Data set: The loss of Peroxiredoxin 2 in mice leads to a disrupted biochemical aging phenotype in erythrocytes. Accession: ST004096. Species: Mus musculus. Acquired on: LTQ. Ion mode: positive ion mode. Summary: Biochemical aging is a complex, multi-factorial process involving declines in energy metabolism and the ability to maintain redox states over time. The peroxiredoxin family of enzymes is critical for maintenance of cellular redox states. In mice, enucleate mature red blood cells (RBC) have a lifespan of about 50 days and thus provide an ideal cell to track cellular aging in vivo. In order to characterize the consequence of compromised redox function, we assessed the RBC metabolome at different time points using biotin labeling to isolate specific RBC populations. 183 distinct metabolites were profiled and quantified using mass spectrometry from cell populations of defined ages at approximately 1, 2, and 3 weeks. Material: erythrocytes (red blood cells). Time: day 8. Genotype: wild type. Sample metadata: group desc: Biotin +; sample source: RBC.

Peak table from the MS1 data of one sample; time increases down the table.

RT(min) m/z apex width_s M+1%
1.51 357.1 1.3e4 3 -
1.51 733.7 1.2e4 2 -
1.51 320.9 1.0e4 3 -
1.51 254.2 1.0e4 2 -
1.51 301.1 9.7e3 3 -
1.51 383.2 9.5e3 3 -
1.51 305.8 9.1e3 2 -
1.51 266.0 3.3e4 2 -
1.51 402.6 2.8e4 2 -
1.51 528.2 2.2e4 2 -
1.51 283.1 1.7e4 2 -
1.51 285.0 1.4e4 3 -
1.51 375.3 1.2e4 3 -
1.51 371.0 1.0e4 2 -
1.51 299.0 1.0e4 2 -
1.51 291.1 9.7e3 3 -
1.52 133.2 7.2e4 2 -
1.52 297.0 1.1e4 5 -
1.52 265.1 9.9e3 5 -
1.53 262.2 3.2e4 2 -
1.58 330.0 1.3e4 5 -
1.60 216.2 1.7e4 8 -
1.60 278.4 1.6e4 2 -
1.61 226.1 1.8e4 2 -
1.64 645.2 2.3e4 2 -
1.64 144.1 1.2e4 19 -
1.65 182.1 6.3e4 2 -
1.65 336.9 4.9e4 2 -
1.65 491.1 1.0e4 2 -
1.66 352.1 1.2e4 2 24
1.68 100.2 7.8e4 2 -
1.70 134.1 4.5e4 4 -
1.71 117.1 2.8e4 5 -
1.71 394.4 2.1e4 6 -
1.71 461.2 1.6e4 1 22
1.71 243.2 1.5e4 2 -
1.72 239.1 1.1e4 19 -
1.73 354.2 2.1e4 7 24
1.73 240.1 1.9e4 2 -
1.73 422.2 1.3e4 2 25
1.74 246.0 9.0e3 19 -
1.75 221.0 1.1e4 11 -
1.76 121.1 6.5e4 20 -
1.76 249.1 9.6e3 5 -
1.77 411.1 1.4e4 21 -
1.79 191.1 2.6e4 2 -
1.80 375.6 2.4e4 2 -
1.80 159.1 1.7e4 20 -
1.81 211.0 1.9e4 11 -
1.82 209.9 4.7e4 20 -
1.82 105.1 2.3e4 6 -
1.82 122.1 1.6e4 4 -
1.82 411.7 1.2e4 6 30
1.82 410.8 1.1e4 11 -
1.82 329.2 1.0e4 4 -
1.83 185.1 7.1e4 3 -
1.84 302.2 3.6e4 2 -
1.85 280.0 3.2e4 2 -
1.85 308.0 2.8e4 2 -
1.85 243.2 2.3e4 2 -
1.85 345.1 2.1e4 2 -
1.85 390.1 1.9e4 2 -
1.85 287.0 1.7e4 4 -
1.85 359.8 1.7e4 3 -
1.85 563.9 1.6e4 1 -
1.85 454.3 1.0e4 3 -
1.85 294.2 9.5e3 2 -
1.85 326.1 9.4e3 3 -
1.85 263.2 9.0e3 2 -
1.86 171.1 7.1e4 3 -
1.86 567.9 3.8e4 2 -
1.86 305.0 3.7e4 2 -
1.86 568.9 3.7e4 2 -
1.86 496.8 2.0e4 3 -
1.86 323.2 1.9e4 4 -
1.86 319.2 1.6e4 2 -
1.86 277.8 1.6e4 4 -
1.86 500.3 1.3e4 4 -
1.86 380.1 1.3e4 2 -
1.86 438.1 1.1e4 2 46
1.86 448.8 1.1e4 2 -
1.86 414.3 9.0e3 2 -
1.86 330.0 7.2e4 2 17
1.86 290.0 8.9e3 4 -
1.87 367.3 1.4e4 2 -
1.87 156.2 1.3e4 11 -
1.88 605.8 1.3e4 3 -
1.88 475.2 1.9e4 2 -
1.88 259.2 1.2e4 2 -
1.88 120.2 9.6e3 22 -
1.89 225.1 2.5e4 3 -
1.90 394.4 2.8e4 3 -
1.90 101.2 1.7e4 22 -
1.90 380.2 1.3e4 2 30
1.90 295.2 9.3e3 5 -
1.91 161.0 1.6e4 43 -
1.95 121.1 6.5e4 21 -
1.96 436.1 6.3e4 3 29
1.98 217.1 5.1e4 33 -
1.98 384.9 1.0e4 3 -
1.99 231.1 5.1e4 2 -
2.00 411.7 1.3e4 5 -
2.01 411.3 1.8e4 11 -
2.01 422.1 9.5e3 2 32
2.02 419.0 2.2e4 2 31
2.03 316.3 2.2e4 2 28
2.04 409.1 1.1e4 2 -
2.04 264.1 1.0e4 2 -
2.04 527.1 9.4e3 2 30
2.04 242.1 1.8e4 2 -
2.05 190.1 1.8e4 21 -
2.06 445.2 1.7e4 2 26
2.06 278.4 1.6e4 8 -
2.07 204.1 2.8e4 21 -
2.08 293.2 1.5e4 2 -
2.09 160.1 1.5e4 21 -
2.09 473.1 9.6e3 2 32
2.09 295.9 8.9e3 18 -
2.10 206.1 2.2e4 20 -
2.10 255.1 1.7e4 4 -
2.10 230.1 1.7e4 6 -
2.10 411.7 1.4e4 7 -
2.11 229.0 5.1e4 2 -
2.12 228.1 1.2e4 16 -
2.13 410.7 1.1e4 4 -
2.13 252.0 9.1e3 21 -
2.14 279.9 5.1e4 4 13
2.14 208.0 1.6e4 21 -
2.17 278.1 1.3e4 4 -
2.18 146.1 5.6e4 3 -
2.18 259.9 1.9e4 30 -
2.20 300.2 4.6e4 2 24
2.21 380.2 1.1e4 2 -
2.21 389.6 9.7e3 3 -
2.22 308.9 1.3e4 2 -
2.22 520.8 1.2e4 2 -
2.22 330.6 1.0e4 2 -
2.23 318.1 1.3e4 2 -
2.23 425.8 1.2e4 2 -
2.23 461.5 1.2e4 3 -
2.23 320.0 1.0e4 2 -
2.23 232.1 3.4e4 3 -
2.23 278.7 2.9e4 2 -
2.23 603.9 2.3e4 2 -
2.25 298.0 6.4e4 2 26
2.25 205.1 4.9e4 2 -
2.25 233.1 1.7e4 2 -
2.25 117.1 2.2e4 3 -
2.26 256.1 7.2e4 3 25
2.26 261.1 1.3e4 3 -
2.26 411.8 9.0e3 5 -
2.27 316.2 6.4e4 1 -
2.27 239.2 2.1e4 8 -
2.27 445.1 2.1e4 3 24
2.27 253.1 1.0e4 3 -
2.27 275.2 2.6e4 2 23
2.27 284.1 1.6e4 2 -
2.28 164.0 4.8e4 44 -
2.28 176.0 2.2e4 23 -
2.28 118.2 1.8e4 23 -
2.28 289.1 9.6e3 2 -
2.30 121.1 5.5e4 21 -
2.30 244.1 2.9e4 2 -
2.30 329.3 1.2e4 4 -
2.30 254.1 1.1e4 3 -
2.30 148.2 3.4e4 9 -
2.32 245.1 2.4e4 6 -
2.32 295.0 9.9e3 10 -
2.34 445.0 2.8e4 2 25
2.34 246.1 1.6e4 3 -
2.39 233.3 2.3e4 12 -
2.40 445.1 2.6e4 3 -
2.41 177.0 2.1e4 24 -
2.41 154.1 1.7e4 4 -
2.41 533.1 1.4e4 2 43
2.41 120.2 9.6e3 21 -
2.44 126.1 2.3e4 2 -
2.44 408.8 9.6e3 3 -
2.45 103.2 3.1e4 31 -
2.45 445.1 2.6e4 2 25
2.45 411.6 2.0e4 16 -
2.45 278.3 1.6e4 13 -
2.45 473.1 1.1e4 2 -
2.46 468.1 4.6e4 2 25
2.46 142.2 9.5e3 68 -
2.47 113.2 1.1e4 21 -
2.48 157.1 2.8e4 43 -
2.48 416.2 1.3e4 4 -
2.49 261.1 1.4e4 3 -
2.49 300.1 5.8e4 2 30
2.49 200.1 2.9e4 63 -
2.49 305.1 1.9e4 2 -
2.50 200.9 6.3e4 2 -
2.50 206.1 4.8e4 2 -
2.50 319.1 1.6e4 2 -
2.51 158.1 1.7e4 24 -
2.51 329.2 1.7e4 5 -
2.51 259.1 1.2e4 10 -
2.51 297.1 1.0e4 4 -
2.52 328.1 1.8e4 2 -
2.52 442.0 1.4e4 4 -
2.52 323.4 9.6e3 8 -
2.53 230.0 1.9e4 9 -
2.53 235.1 1.4e4 22 -
2.53 226.2 1.3e4 10 -
2.54 474.1 2.3e4 2 37
2.55 127.2 3.1e4 46 -
2.55 163.0 3.0e4 23 -
2.56 280.0 1.3e4 24 -
2.56 403.3 9.8e3 3 -
2.57 199.0 6.6e4 30 -
2.57 178.1 2.5e4 23 -
2.57 213.9 4.7e4 2 -
2.57 227.2 3.9e4 2 -
2.57 284.1 3.9e4 3 -
2.57 219.1 3.8e4 2 -
2.57 179.1 3.7e4 3 -
2.57 228.1 2.5e4 4 -
2.57 215.0 2.4e4 3 -
2.57 256.9 1.9e4 2 -
2.57 258.0 1.6e4 3 -
2.57 141.2 1.6e4 22 -
2.57 330.9 1.1e4 2 -
2.57 250.1 9.8e3 4 -
2.58 255.1 1.2e4 20 -
2.58 286.1 9.5e3 12 -
2.58 236.0 9.2e3 19 -
2.59 222.1 1.1e4 23 -
2.60 358.1 6.0e4 2 -
2.60 261.2 4.1e4 2 21
2.60 229.0 2.9e4 3 -
2.60 277.1 2.5e4 2 -
2.60 300.9 2.2e4 4 -
2.60 425.9 1.8e4 3 33
2.60 304.0 1.7e4 3 -
2.60 419.0 1.4e4 3 -
2.60 282.1 1.1e4 2 -
2.60 307.0 9.6e3 9 -
2.60 444.7 9.5e3 3 -
2.60 190.1 5.9e4 2 -
2.60 299.9 5.8e4 2 -
2.60 557.7 4.6e4 2 -
2.60 298.9 3.0e4 2 -
2.60 584.9 2.8e4 2 36
2.60 272.2 2.5e4 2 -
2.60 435.1 2.4e4 3 -
2.60 302.9 2.2e4 2 -
2.60 439.0 1.9e4 2 -
2.60 421.2 1.9e4 3 -
2.60 285.0 1.9e4 4 -
2.60 437.9 1.7e4 4 -
2.60 445.1 1.6e4 3 -
2.60 436.5 1.5e4 4 -
2.60 410.6 1.4e4 10 -
2.60 446.9 1.4e4 3 -
2.60 265.1 1.4e4 3 -
2.60 363.2 1.4e4 3 -
2.60 440.0 1.4e4 3 -
2.60 280.9 1.3e4 3 -
2.60 339.0 1.3e4 4 -
2.60 271.1 1.3e4 7 -
2.60 584.0 1.2e4 3 -
2.60 356.8 1.2e4 2 -
2.60 365.6 1.0e4 2 -
2.60 295.5 1.0e4 4 -
2.60 298.0 9.3e3 4 -
2.61 167.0 6.9e4 24 -
2.61 364.2 1.5e4 2 -
2.61 405.1 1.5e4 2 -
2.61 401.3 1.4e4 7 -
2.61 389.1 1.3e4 4 -
2.61 408.3 1.1e4 2 -
2.61 267.2 9.4e3 4 -
2.61 441.8 9.4e3 2 35
2.62 351.9 5.4e4 3 -
2.62 406.2 2.7e4 2 -
2.62 374.3 2.7e4 3 -
2.62 407.0 2.4e4 3 -
2.62 573.0 2.0e4 2 -
2.62 597.8 1.7e4 2 -
2.62 433.1 1.7e4 2 -
2.62 567.8 1.4e4 3 -
2.62 390.1 7.5e4 2 -
2.62 622.8 6.9e4 2 -
2.62 244.9 6.0e4 3 -
2.62 639.8 4.8e4 2 -
2.62 244.0 4.4e4 2 -
2.62 183.2 4.3e4 8 -
2.62 591.0 4.2e4 2 57
2.62 422.1 3.8e4 2 35
2.62 589.9 3.8e4 2 -
2.62 216.1 3.6e4 3 -
2.62 568.8 3.3e4 2 -
2.62 319.0 3.0e4 3 30
2.62 453.5 2.9e4 2 37
2.62 431.1 2.7e4 2 17
2.62 575.8 2.6e4 3 38
2.62 366.5 2.3e4 3 -
2.62 595.2 2.1e4 2 -
2.62 452.8 1.9e4 2 -
2.62 594.5 1.7e4 3 44
2.62 315.1 1.5e4 3 -
2.62 502.3 1.3e4 3 -
2.62 382.0 1.3e4 4 -
2.62 599.9 1.3e4 2 -
2.62 600.6 1.0e4 3 -
2.62 288.0 9.9e3 14 -
2.62 434.1 9.7e3 3 -
2.62 270.0 9.7e3 6 -
2.62 480.3 9.1e3 4 -
2.63 605.9 7.7e4 3 56
2.63 367.2 6.8e4 3 -
2.63 316.0 5.1e4 2 24
2.63 223.1 4.9e4 30 -
2.63 394.4 4.6e4 7 -
2.63 609.0 3.9e4 2 46
2.63 383.2 3.5e4 2 -
2.63 615.9 2.3e4 2 60
2.63 318.2 2.1e4 3 -
2.63 611.0 2.0e4 2 -
2.63 413.1 1.7e4 3 44
2.63 618.2 1.4e4 3 -
2.63 412.1 1.3e4 2 -
2.63 409.5 1.1e4 5 -
2.63 400.3 9.8e3 4 -
2.64 456.3 6.2e4 2 -
2.64 314.1 1.6e4 4 -
2.64 399.9 1.2e4 2 -
2.64 696.8 9.4e3 2 -
2.64 442.4 9.0e3 2 -
2.64 459.2 4.5e4 3 23
2.64 302.0 3.4e4 3 -
2.64 311.2 1.2e4 4 -
2.64 310.2 1.2e4 2 -
2.64 352.5 1.1e4 2 -
2.65 180.2 7.0e4 6 -
2.65 140.1 1.6e4 3 -
2.65 479.2 1.1e4 4 -
2.66 191.1 3.3e4 6 -
2.66 411.4 2.4e4 16 -
2.66 134.2 1.6e4 6 -
2.66 239.1 1.4e4 5 -
2.66 122.2 1.0e4 5 -
2.66 249.0 9.5e3 5 -
2.66 268.1 5.0e4 2 23
2.66 149.0 4.3e4 30 -
2.66 192.1 2.6e4 5 -
2.67 236.1 1.2e4 7 -
2.67 297.1 1.0e4 3 -
2.67 241.1 8.9e3 4 -
2.68 344.1 7.1e4 2 -
2.68 403.2 2.6e4 2 -
2.68 404.2 2.2e4 2 38
2.68 226.1 1.1e4 5 -
2.68 295.2 1.1e4 4 -
2.69 357.3 5.0e4 2 -
2.69 118.2 1.6e4 5 -
2.69 235.1 1.5e4 6 -
2.69 257.1 1.2e4 3 -
2.69 363.2 1.1e4 3 -
2.70 182.1 2.9e4 7 -
2.70 165.0 2.7e4 6 -
2.70 258.1 2.2e4 2 -
2.70 176.1 2.1e4 6 -
2.70 240.0 1.2e4 7 -
2.71 121.1 4.2e4 5 -
2.71 177.0 1.9e4 5 -
2.71 160.1 1.9e4 6 -
2.71 372.2 1.8e4 2 -
2.71 211.0 1.5e4 6 -
2.72 336.9 9.3e3 2 -
2.72 654.0 9.0e3 1 -
2.73 222.1 5.3e4 3 -
2.73 383.9 3.5e4 3 -
2.73 345.0 2.4e4 2 20
2.73 156.1 2.0e4 3 -
2.73 397.1 1.7e4 6 -
2.73 308.0 1.7e4 3 -
2.73 352.9 1.0e4 4 -
2.74 367.8 6.9e4 2 34
2.74 334.0 6.1e4 2 -
2.74 595.0 5.7e4 3 59
2.74 370.0 5.4e4 3 -
2.74 365.6 3.5e4 2 -
2.74 231.0 3.3e4 2 -
2.74 308.1 2.7e4 4 -
2.74 312.9 2.5e4 5 -
2.74 306.0 2.1e4 2 -
2.74 385.9 2.0e4 3 -
2.74 261.3 2.0e4 3 -
2.74 325.4 2.0e4 7 -
2.74 301.3 1.9e4 2 -
2.74 349.6 1.9e4 1 -
2.74 322.0 1.3e4 3 -
2.74 481.9 9.9e3 2 -
2.74 442.5 9.9e3 2 -
2.74 661.8 9.7e3 3 -
2.74 385.4 3.5e4 2 -
2.74 262.0 3.3e4 2 -
2.74 422.8 3.1e4 2 -
